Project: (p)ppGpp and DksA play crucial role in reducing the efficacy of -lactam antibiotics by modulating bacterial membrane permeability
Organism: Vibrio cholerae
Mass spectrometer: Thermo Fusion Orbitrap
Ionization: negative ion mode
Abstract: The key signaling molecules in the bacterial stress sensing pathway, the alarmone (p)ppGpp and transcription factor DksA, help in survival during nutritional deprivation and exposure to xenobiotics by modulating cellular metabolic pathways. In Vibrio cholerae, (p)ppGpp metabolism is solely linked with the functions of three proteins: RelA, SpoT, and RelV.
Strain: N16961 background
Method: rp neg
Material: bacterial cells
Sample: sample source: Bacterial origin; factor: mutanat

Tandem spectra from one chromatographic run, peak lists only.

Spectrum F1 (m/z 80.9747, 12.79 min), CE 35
60.945	100
61.238	81
76.702	79

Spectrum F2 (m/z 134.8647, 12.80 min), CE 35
70.047	19
85.906	21
89.024	62
93.950	18
134.865	100

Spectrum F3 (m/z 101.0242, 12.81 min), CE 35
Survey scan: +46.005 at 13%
56.001	90
62.767	86
68.884	87
70.617	100
77.382	84
77.389	89
83.783	79
96.043	99

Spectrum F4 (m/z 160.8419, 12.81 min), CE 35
52.005	54
77.905	56
132.981	87
149.999	73
160.842	100

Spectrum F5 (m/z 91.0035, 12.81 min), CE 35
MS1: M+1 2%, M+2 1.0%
51.382	83
52.550	73
52.688	84
55.132	83
58.901	83
69.609	90
81.485	100

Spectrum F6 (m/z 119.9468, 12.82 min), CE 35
58.932	9
61.988	100
63.799	9
65.593	9
73.482	8
76.003	8
83.321	9
95.741	9

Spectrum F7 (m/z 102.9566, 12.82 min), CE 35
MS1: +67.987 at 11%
55.955	85
56.483	100
56.821	78
64.274	83
67.817	72
81.689	72
87.495	88
92.655	80
96.306	70
97.251	78
100.650	79

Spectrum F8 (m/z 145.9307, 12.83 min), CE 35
61.988	100
77.446	22
114.131	22

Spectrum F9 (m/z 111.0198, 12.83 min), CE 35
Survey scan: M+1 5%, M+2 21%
55.999	56
68.095	54
108.860	55
111.020	100

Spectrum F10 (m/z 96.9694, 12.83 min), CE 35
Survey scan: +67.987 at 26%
56.946	6
78.959	100
79.957	39

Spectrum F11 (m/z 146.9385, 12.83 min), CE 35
61.988	100

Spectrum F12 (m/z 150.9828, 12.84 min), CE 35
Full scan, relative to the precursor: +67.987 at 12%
57.865	35
63.003	48
68.432	39
74.817	36
106.993	100
137.912	46

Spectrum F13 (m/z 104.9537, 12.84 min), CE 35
55.838	100
59.164	95
60.181	96

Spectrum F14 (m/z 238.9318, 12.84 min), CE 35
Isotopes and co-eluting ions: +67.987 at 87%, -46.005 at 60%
60.922	29
61.988	36
69.901	27
102.956	100
115.027	28
150.000	47
150.013	26
196.153	30
234.231	29

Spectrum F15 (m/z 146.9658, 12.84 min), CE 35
61.988	100

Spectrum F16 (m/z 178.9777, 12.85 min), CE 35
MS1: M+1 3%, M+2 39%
70.914	4
90.998	99
94.993	5
134.988	100
178.977	12

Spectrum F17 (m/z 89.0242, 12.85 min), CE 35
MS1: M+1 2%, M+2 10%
59.013	17
80.263	16
89.024	100

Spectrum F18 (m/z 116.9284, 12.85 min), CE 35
63.049	6
73.029	26
76.950	6
99.925	100
100.925	8
116.928	70

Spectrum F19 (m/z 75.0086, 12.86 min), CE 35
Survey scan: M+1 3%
55.104	21
70.257	20
72.415	21
75.008	100

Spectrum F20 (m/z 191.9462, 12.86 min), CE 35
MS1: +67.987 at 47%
61.988	100
84.881	13
87.721	11
92.328	11
92.615	11
108.285	10
120.109	10
173.543	31

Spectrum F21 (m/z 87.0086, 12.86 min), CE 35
50.968	100
54.259	76
56.524	100
59.218	91
63.068	83
65.257	92
70.419	95
70.846	98
76.391	83
77.458	90
82.384	92

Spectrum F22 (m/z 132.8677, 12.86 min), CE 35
73.482	27
79.054	24
95.888	30
132.867	100

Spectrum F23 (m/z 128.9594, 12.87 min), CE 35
81.007	76
92.052	81
95.918	77
108.098	100

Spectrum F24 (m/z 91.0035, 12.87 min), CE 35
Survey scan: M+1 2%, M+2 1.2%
51.430	84
53.663	75
60.356	79
60.769	100
68.762	94

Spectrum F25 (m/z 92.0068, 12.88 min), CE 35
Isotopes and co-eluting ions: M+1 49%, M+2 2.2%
57.867	100

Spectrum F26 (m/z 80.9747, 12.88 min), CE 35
50.859	100

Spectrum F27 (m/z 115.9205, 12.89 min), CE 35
51.751	40
83.933	47
99.925	100
110.562	43

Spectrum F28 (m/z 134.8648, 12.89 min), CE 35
79.918	26
88.914	24
89.024	100
104.018	24
113.890	23
134.865	95

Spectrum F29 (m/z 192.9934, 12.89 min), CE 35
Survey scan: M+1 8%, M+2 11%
61.024	24
61.988	44
66.933	24
91.882	24
102.933	100
105.013	86
130.939	31
140.904	21
149.003	75

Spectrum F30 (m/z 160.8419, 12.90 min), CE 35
92.927	30
104.986	48
132.981	33
150.003	42
160.841	100

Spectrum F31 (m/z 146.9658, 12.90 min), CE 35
61.988	100

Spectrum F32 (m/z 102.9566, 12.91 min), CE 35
59.611	95
61.654	77
63.889	85
70.292	89
73.074	89
73.616	84
81.149	85
85.129	77
98.038	84
100.250	100

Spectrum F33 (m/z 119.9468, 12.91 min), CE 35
51.588	7
56.722	7
57.531	8
61.988	100
81.836	8
106.855	9
112.089	7
117.364	7

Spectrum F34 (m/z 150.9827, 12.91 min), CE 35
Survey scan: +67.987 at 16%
63.003	100
67.009	44
69.036	47
106.993	100
107.079	45
141.957	52

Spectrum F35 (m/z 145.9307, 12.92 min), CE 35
57.029	20
58.970	19
59.013	23
61.988	100

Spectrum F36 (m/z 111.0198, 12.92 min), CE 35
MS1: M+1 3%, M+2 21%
78.959	100
91.941	69
111.019	81

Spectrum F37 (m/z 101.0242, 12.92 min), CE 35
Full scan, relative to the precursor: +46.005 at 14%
51.213	73
57.589	71
59.602	72
65.129	71
67.217	76
72.354	74
86.901	100
88.825	88
92.268	69
95.085	71

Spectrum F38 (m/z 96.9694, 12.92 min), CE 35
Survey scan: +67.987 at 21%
53.699	7
55.601	7
61.569	7
62.507	6
65.538	7
78.959	100
79.684	7
79.957	65
80.325	8
95.366	8

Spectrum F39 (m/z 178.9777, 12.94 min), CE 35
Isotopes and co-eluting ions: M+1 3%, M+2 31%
90.998	100
94.993	9
134.988	82
178.977	12

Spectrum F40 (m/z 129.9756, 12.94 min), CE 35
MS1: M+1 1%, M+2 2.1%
61.988	100

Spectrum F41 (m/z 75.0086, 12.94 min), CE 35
61.267	14
66.746	13
67.205	17
75.008	100

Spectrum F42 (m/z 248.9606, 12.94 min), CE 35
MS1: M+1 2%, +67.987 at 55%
51.195	8
52.438	8
56.408	8
62.347	9
63.762	9
70.413	11
73.153	8
112.985	100
137.384	9
148.610	8
156.907	8
173.543	22
189.366	8
220.190	8

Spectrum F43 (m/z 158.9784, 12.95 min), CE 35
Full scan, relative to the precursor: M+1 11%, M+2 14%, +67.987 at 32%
59.993	10
62.896	11
86.993	15
102.988	100
110.901	10
111.009	10
130.983	77
138.125	11
155.828	11

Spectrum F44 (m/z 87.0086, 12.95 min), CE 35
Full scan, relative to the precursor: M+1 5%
55.103	83
58.867	91
61.536	83
61.550	94
68.175	91
87.008	100

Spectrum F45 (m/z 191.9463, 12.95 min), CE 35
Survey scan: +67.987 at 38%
50.205	11
61.988	100
62.680	9
79.192	11
82.315	11
84.642	9
130.968	11
186.357	10
187.717	11

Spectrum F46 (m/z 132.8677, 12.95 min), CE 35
50.634	23
57.126	20
60.821	21
61.322	22
94.718	20
109.354	24
132.867	100

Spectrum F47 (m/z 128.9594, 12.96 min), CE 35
50.936	82
51.696	75
51.918	82
77.107	77
85.443	100
125.247	94

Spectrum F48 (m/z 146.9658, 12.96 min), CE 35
61.988	100

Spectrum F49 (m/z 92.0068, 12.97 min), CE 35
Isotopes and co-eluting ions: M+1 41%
50.321	95
56.279	88
66.015	98
69.146	86
69.489	85
71.493	85
75.489	91
79.313	100
81.636	87
83.598	94
86.759	87

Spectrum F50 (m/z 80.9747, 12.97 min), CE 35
59.894	83
61.007	95
61.034	87
61.935	78
64.994	76
67.065	90
67.999	90
68.894	85
71.015	83
71.033	100
76.033	94
77.105	84

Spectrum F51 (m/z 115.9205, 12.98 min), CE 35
50.656	68
81.365	70
99.925	100
105.669	62

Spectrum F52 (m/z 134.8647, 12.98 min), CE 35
54.977	25
67.097	24
74.982	26
75.980	25
89.024	85
107.036	28
113.878	24
134.865	100

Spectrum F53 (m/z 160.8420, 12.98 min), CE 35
62.089	46
104.986	86
132.981	83
160.842	100

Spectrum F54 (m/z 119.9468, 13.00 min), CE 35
57.906	8
61.988	100
85.032	9
100.017	9

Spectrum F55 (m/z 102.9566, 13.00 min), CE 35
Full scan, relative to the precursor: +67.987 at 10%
55.011	71
63.861	84
77.684	67
79.083	78
91.884	100
96.791	80
99.535	79
99.574	73

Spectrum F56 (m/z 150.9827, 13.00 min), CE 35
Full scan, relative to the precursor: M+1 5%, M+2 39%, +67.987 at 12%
63.003	68
102.996	36
106.993	100
107.895	39
123.855	37
130.118	39

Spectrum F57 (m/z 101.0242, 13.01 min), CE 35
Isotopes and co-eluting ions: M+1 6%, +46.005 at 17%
50.107	88
58.705	100
92.109	95

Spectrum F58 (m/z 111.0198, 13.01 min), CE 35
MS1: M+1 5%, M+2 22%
59.065	41
78.959	85
94.856	45
111.020	100

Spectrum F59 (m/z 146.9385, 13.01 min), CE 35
61.988	100

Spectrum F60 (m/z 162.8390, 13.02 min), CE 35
58.898	54
61.988	100
149.977	67
149.990	73
150.003	59
160.916	54

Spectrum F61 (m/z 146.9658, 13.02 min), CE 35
61.988	100

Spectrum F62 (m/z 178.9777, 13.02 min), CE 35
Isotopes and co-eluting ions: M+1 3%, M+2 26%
90.998	100
94.993	7
134.988	99
178.977	14

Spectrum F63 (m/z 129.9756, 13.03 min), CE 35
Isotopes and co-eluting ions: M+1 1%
61.988	100

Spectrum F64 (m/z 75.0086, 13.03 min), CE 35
56.484	18
60.309	15
60.503	17
75.009	100

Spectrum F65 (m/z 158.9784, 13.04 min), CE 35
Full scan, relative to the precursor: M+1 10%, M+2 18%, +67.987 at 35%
59.013	11
102.988	100
130.983	74
155.042	12

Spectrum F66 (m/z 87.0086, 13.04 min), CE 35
50.701	86
50.989	80
76.422	100
81.552	82

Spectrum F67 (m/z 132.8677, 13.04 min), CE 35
50.716	33
52.113	39
52.207	41
56.203	44
62.434	40
99.576	36
105.718	36
115.748	34
132.867	100

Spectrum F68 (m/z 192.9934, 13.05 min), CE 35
61.023	43
61.988	39
77.070	24
102.933	100
105.013	64
130.939	34
149.003	65
149.982	32
150.002	35

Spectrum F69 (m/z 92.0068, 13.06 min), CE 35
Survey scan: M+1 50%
58.221	73
70.244	100
75.376	80
84.889	82
85.441	74

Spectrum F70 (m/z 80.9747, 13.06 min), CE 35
58.656	94
60.100	98
60.803	100
69.291	99

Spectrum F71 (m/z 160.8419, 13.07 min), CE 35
61.990	37
62.091	56
98.944	45
104.986	68
131.984	46
160.842	100

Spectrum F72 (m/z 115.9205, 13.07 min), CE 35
50.551	55
75.216	70
76.708	59
95.132	76
99.925	100
112.974	56

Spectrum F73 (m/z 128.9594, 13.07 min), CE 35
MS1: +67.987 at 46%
52.841	93
58.850	95
67.279	100
70.036	91
74.685	97
78.792	89
83.436	86
98.934	89
118.472	87

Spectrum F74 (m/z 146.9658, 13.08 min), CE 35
61.988	100

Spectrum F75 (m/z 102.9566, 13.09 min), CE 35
51.865	85
53.852	94
58.403	88
61.393	100
78.888	87

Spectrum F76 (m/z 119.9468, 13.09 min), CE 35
52.044	7
61.988	100
85.982	8
104.028	9

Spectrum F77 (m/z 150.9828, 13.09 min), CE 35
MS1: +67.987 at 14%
63.003	74
94.992	29
106.992	100
107.143	31
122.951	28

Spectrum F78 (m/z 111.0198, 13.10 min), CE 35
51.188	74
53.603	71
56.462	80
69.616	99
78.959	100
90.332	68

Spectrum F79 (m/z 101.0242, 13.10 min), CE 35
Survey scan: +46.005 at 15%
53.649	89
54.434	90
56.223	93
60.172	82
63.562	87
64.481	89
69.929	87
75.287	94
87.125	84
93.495	100

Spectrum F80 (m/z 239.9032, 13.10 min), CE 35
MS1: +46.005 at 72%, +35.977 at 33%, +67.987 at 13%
51.100	73
62.321	100
62.745	76
68.904	79
75.192	87
82.119	73
87.140	74
97.638	76
104.015	74
159.354	89
179.713	83
231.406	100

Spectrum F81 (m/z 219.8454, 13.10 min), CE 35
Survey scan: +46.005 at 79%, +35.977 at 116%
50.011	74
52.005	100
87.939	79
140.875	79
141.969	82

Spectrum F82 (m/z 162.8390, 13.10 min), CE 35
61.988	80
67.040	45
87.907	42
95.094	44
136.070	44
152.940	42
162.839	100

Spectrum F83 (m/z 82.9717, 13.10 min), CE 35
50.684	80
52.081	100
64.041	95
70.397	95

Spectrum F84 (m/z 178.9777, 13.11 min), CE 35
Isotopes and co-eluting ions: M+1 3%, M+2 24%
90.998	95
94.993	6
134.988	100
178.977	9

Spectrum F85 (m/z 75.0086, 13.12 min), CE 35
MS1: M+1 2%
52.331	23
57.392	21
63.911	19
64.615	18
68.032	17
69.179	18
69.727	20
75.008	100

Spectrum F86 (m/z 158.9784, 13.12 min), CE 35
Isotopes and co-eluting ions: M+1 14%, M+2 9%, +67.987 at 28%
68.995	13
86.993	11
87.971	11
97.913	10
102.988	100
130.983	61

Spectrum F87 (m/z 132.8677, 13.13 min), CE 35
56.034	25
76.968	23
79.974	24
97.084	23
97.131	25
132.867	100

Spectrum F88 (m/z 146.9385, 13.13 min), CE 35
61.988	100

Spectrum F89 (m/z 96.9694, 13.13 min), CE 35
54.916	6
78.959	100
79.957	58

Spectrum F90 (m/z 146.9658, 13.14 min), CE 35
61.988	100

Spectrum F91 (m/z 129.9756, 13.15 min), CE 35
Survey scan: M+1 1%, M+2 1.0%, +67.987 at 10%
61.988	100
